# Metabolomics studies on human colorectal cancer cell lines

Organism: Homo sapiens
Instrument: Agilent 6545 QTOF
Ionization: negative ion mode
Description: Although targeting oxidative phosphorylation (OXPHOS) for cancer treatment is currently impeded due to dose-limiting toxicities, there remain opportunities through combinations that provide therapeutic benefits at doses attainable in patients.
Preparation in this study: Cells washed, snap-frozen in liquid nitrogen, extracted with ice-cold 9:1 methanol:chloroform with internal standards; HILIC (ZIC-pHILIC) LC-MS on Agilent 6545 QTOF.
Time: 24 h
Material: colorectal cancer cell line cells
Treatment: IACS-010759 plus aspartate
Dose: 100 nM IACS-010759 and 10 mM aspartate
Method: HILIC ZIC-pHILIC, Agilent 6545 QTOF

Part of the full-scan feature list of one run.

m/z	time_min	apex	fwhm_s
183.029	4.43	1.9e3	5
175.097	4.44	2.6e3	16
168.079	4.44	2.1e3	14
155.087	4.45	6.7e3	9
197.082	4.45	5.5e3	9
694.984	4.45	2.1e3	6
239.158	4.46	5.6e3	30
199.061	4.47	6.0e3	9
120.053	4.47	5.2e3	21
746.545	4.47	4.3e3	14
199.078	4.47	3.4e3	5
295.003	4.47	2.7e3	47
726.574	4.47	2.4e3	8
129.056	4.48	6.9e3	9
129.069	4.48	4.6e3	7
153.092	4.48	2.7e3	18
94.005	4.48	2.3e3	85
115.076	4.49	4.3e3	7
213.076	4.49	3.1e3	17
357.155	4.49	2.4e3	20
115.090	4.49	2.2e3	7
189.113	4.51	3.9e3	9
1030.352	4.51	2.5e3	10
236.111	4.52	6.4e3	6
345.155	4.52	4.6e3	7
526.349	4.52	3.0e3	5
257.173	4.52	1.9e3	7
303.144	4.53	4.5e3	9
289.129	4.53	3.8e3	5
243.123	4.53	3.1e3	14
386.253	4.53	2.9e3	4
345.179	4.53	2.7e3	10
303.167	4.53	2.6e3	5
301.163	4.53	2.6e3	7
183.102	4.53	2.2e3	5
283.153	4.53	2.2e3	11
157.086	4.53	2.1e3	11
257.101	4.53	2.0e3	15
203.091	4.53	1.9e3	11
385.210	4.53	1.8e3	5
265.178	4.54	5.3e3	7
293.196	4.54	4.5e3	34
247.459	4.54	3.1e3	7
287.148	4.54	3.0e3	22
301.128	4.54	3.0e3	11
187.097	4.54	2.9e3	7
242.146	4.54	2.4e3	9
435.106	4.54	2.3e3	24
327.145	4.54	2.2e3	10
231.125	4.54	2.1e3	3
101.060	4.54	2.1e3	25
245.102	4.54	2.0e3	7
169.094	4.54	2.0e3	5
369.192	4.54	2.0e3	7
199.007	4.54	2.0e3	3
229.107	4.54	1.9e3	24
355.170	4.54	1.9e3	3
61.999	4.55	8.7e3	151
372.240	4.55	4.0e3	4
259.118	4.55	3.3e3	9
227.092	4.55	2.7e3	51
344.208	4.55	2.7e3	7
512.334	4.55	2.6e3	3
330.191	4.55	2.3e3	5
200.129	4.55	2.3e3	3
215.092	4.55	2.3e3	38
342.025	4.55	2.3e3	72
261.133	4.55	1.8e3	14
444.996	4.56	3.3e3	3
227.128	4.56	2.8e3	7
112.015	4.57	4.2e3	96
233.103	4.57	2.1e3	13
112.029	4.57	2.0e3	62
394.998	4.60	2.7e3	9
562.900	4.60	2.6e3	7
765.562	4.60	2.5e3	4
323.150	4.61	2.8e3	24
560.899	4.62	6.1e3	11
250.977	4.63	2.5e3	20
807.501	4.63	1.9e3	9
764.547	4.66	5.6e3	30
243.178	4.66	3.6e3	16
120.053	4.67	5.5e3	16
144.045	4.67	2.4e3	72
243.158	4.69	2.6e3	3
217.108	4.70	2.2e3	45
258.170	4.70	2.0e3	6
175.097	4.72	1.9e3	22
746.546	4.74	2.7e3	34
904.551	4.74	2.3e3	80
203.110	4.74	1.9e3	6
173.045	4.74	1.9e3	5
236.095	4.75	6.2e3	13
742.568	4.78	3.2e3	4
283.283	4.78	2.4e3	52
309.191	4.79	2.9e3	15
329.116	4.79	1.9e3	12
311.190	4.82	3.0e3	10
435.106	4.83	2.2e3	4
169.098	4.87	3.1e3	62
